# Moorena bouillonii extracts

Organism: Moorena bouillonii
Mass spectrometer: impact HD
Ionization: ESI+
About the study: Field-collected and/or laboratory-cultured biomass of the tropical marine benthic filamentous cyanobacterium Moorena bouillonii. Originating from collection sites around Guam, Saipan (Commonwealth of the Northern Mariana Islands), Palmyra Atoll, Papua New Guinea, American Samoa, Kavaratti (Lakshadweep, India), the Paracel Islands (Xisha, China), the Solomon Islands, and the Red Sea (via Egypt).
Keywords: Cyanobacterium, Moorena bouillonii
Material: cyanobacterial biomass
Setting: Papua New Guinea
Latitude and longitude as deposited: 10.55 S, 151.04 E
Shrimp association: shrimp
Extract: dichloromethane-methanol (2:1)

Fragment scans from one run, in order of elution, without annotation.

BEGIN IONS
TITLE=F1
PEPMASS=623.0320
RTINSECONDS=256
289.931 5
331.943 10
351.951 7
393.963 18
413.971 13
415.967 11
455.983 16
457.980 5
475.991 18
477.985 31
540.004 84
541.007 10
558.015 27
623.032 100
END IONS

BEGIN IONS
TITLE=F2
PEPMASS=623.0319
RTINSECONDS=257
269.924 4
289.932 6
290.915 5
331.944 10
351.951 7
353.947 4
393.963 18
413.971 12
415.966 11
455.982 16
457.977 5
475.990 19
477.986 33
478.983 4
540.004 85
541.007 10
558.015 26
623.032 100
END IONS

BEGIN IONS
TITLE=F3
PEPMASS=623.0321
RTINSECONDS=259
289.931 4
331.944 9
351.951 6
393.963 13
413.970 10
415.967 10
455.982 14
457.977 4
475.991 14
477.985 30
540.004 77
541.006 8
558.015 25
623.032 100
END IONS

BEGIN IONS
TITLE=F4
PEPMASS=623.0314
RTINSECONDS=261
289.931 4
331.945 10
351.950 6
373.956 4
393.963 18
413.971 11
415.967 11
455.982 16
457.978 5
475.990 19
477.986 35
478.985 4
540.004 86
541.006 9
558.015 26
623.031 100
END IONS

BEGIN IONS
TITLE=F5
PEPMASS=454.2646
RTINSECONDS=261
336.280 59
337.283 15
372.258 100
373.261 28
374.256 33
375.260 5
418.286 5
454.262 4
END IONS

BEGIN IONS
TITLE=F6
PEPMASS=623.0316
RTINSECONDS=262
269.923 4
289.931 5
331.944 8
351.951 8
393.964 16
413.971 11
415.967 11
455.983 17
457.978 5
475.989 17
477.985 30
540.004 82
541.006 10
558.015 27
623.032 100
END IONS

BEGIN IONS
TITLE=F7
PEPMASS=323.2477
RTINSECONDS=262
81.002 23
81.039 27
91.023 28
93.038 42
95.019 23
95.055 24
105.041 24
107.057 35
109.073 29
119.059 29
121.075 27
135.092 32
147.093 23
151.089 100
161.110 30
163.090 27
179.123 50
277.201 37
END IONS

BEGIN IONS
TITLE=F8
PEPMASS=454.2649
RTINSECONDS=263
336.281 70
337.283 14
372.258 100
373.262 23
374.256 29
375.258 6
418.285 7
454.268 6
END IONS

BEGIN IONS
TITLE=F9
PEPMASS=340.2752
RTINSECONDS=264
81.038 7
95.056 7
107.057 5
109.073 5
114.101 6
123.090 5
133.076 11
147.094 6
167.973 5
182.134 11
217.177 8
252.217 64
253.220 13
256.247 8
270.228 5
298.262 100
299.264 20
340.276 15
END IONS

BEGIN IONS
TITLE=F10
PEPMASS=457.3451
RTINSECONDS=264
336.280 30
337.282 14
372.259 53
373.262 19
374.256 25
375.259 6
418.287 3
457.345 100
END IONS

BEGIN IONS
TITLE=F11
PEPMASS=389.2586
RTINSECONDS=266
71.053 6
85.068 7
109.075 6
149.001 40
150.004 11
191.162 6
263.147 15
387.236 6
387.275 7
389.258 100
END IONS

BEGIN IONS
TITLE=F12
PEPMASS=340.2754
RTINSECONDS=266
95.057 8
109.074 8
114.101 7
121.075 4
133.076 6
147.095 5
151.088 4
165.104 4
182.133 5
200.145 6
217.179 8
252.217 62
253.222 6
256.247 9
270.231 5
298.262 100
299.265 25
340.275 15
END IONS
